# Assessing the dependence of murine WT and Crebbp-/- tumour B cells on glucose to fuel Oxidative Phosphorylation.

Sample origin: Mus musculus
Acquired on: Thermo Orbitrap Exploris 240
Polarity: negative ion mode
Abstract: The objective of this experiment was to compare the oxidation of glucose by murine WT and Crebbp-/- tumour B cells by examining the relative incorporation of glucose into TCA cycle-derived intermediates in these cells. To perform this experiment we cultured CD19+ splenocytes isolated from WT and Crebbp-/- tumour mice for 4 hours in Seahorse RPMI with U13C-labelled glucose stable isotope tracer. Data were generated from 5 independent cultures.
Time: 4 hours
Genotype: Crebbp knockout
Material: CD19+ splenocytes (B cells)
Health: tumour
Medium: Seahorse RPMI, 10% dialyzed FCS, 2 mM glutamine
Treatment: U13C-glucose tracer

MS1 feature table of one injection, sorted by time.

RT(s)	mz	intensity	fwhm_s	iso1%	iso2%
911	372.893	1.4e5	15	-	-
911	580.325	1.2e5	9	-	-
911	126.709	9.7e4	12	-	-
911	162.964	5.7e5	15	-	-
911	356.904	5.3e5	15	-	-
911	738.113	3.9e5	12	-	-
911	752.767	3.9e5	9	-	-
911	580.312	3.6e5	13	-	-
911	866.716	3.6e5	12	-	-
911	767.747	3.5e5	5	-	-
911	792.241	3.2e5	13	-	-
911	719.429	3.2e5	5	149	-
911	354.892	3.1e5	10	-	-
911	183.984	3.1e5	5	-	-
911	648.118	3.0e5	14	-	-
911	256.927	2.7e5	15	-	-
911	188.945	2.3e5	15	-	-
911	747.789	2.1e5	9	-	-
911	803.746	1.9e5	10	-	-
911	362.891	1.8e5	12	-	-
911	227.948	1.8e5	11	-	-
911	142.982	1.7e5	15	-	-
911	878.209	1.4e5	22	-	-
911	171.960	1.4e5	14	-	-
911	200.957	1.3e5	21	-	-
911	205.966	1.1e5	13	-	-
911	271.938	1.0e5	9	-	-
912	860.047	6.2e5	16	-	-
912	877.707	6.2e5	18	-	-
912	81.046	5.5e5	32	-	-
912	686.276	5.1e5	11	-	-
912	162.966	5.0e5	5	-	-
912	897.703	3.6e5	10	-	-
912	823.410	2.7e5	15	-	-
912	825.227	2.6e5	15	-	-
912	845.223	2.5e5	10	-	-
912	208.954	2.4e5	10	-	-
912	323.905	1.7e5	12	-	-
912	750.263	1.6e5	16	-	-
912	753.102	1.5e5	7	-	-
912	795.416	1.5e5	10	-	-
912	70.311	1.3e5	14	-	-
913	176.976	7.0e5	7	-	-
913	228.926	6.7e5	5	-	-
913	228.940	6.5e5	7	-	-
913	683.774	3.5e5	13	63	-
913	124.002	3.4e5	17	-	-
913	633.795	3.1e5	14	-	-
913	864.718	2.9e5	11	-	-
913	347.880	2.7e5	11	-	-
913	676.113	2.0e5	17	-	-
913	399.884	1.8e5	15	-	-
913	668.785	1.3e5	16	-	-
913	648.452	1.2e5	5	-	-
913	264.908	7.4e4	8	-	-
914	268.914	1.5e5	6	-	-
914	165.058	1.3e5	8	-	-
914	377.983	9.6e4	8	-	-
915	246.930	8.4e4	10	-	-
915	750.763	7.3e4	5	-	-
915	118.952	5.7e4	12	-	-
916	810.070	2.1e5	6	-	-
916	800.770	1.3e5	6	-	-
916	228.943	8.9e4	5	-	-
916	88.040	7.8e4	272	-	-
916	134.986	6.6e4	6	-	-
917	803.403	1.1e5	4	-	-
917	100.988	1.1e5	8	-	-
917	71.014	8.8e4	28	-	-
917	113.024	8.1e4	8	-	-
917	858.042	6.9e4	5	-	-
918	91.022	6.1e5	51	-	-
918	256.236	7.4e4	10	-	-
919	100.987	1.2e5	6	-	-
919	149.108	8.9e4	50	-	-
919	878.705	8.9e4	6	-	-
919	286.923	5.9e4	6	-	-
920	759.407	8.9e4	7	-	-
920	843.382	7.5e4	6	-	-
920	808.061	7.4e4	5	-	-
920	752.079	5.7e4	6	-	-
921	830.050	1.4e5	4	-	-
921	794.729	1.3e5	5	-	-
921	724.086	1.2e5	6	-	-
921	737.416	7.8e4	5	-	-
921	865.372	7.6e4	4	-	-
921	727.250	5.9e4	4	-	-
921	134.047	4.9e4	37	-	-
922	73.030	4.7e5	90	-	-
922	693.761	2.9e5	6	15	-
922	726.748	2.7e5	6	-	-
922	779.730	2.2e5	6	-	-
922	746.743	2.1e5	6	25	-
922	832.712	1.9e5	7	-	-
922	662.774	1.9e5	6	-	-
922	768.739	1.2e5	6	-	-
922	688.764	1.2e5	5	-	-
922	609.792	1.2e5	7	-	-
922	852.707	1.1e5	4	-	-
922	715.755	1.0e5	5	-	-
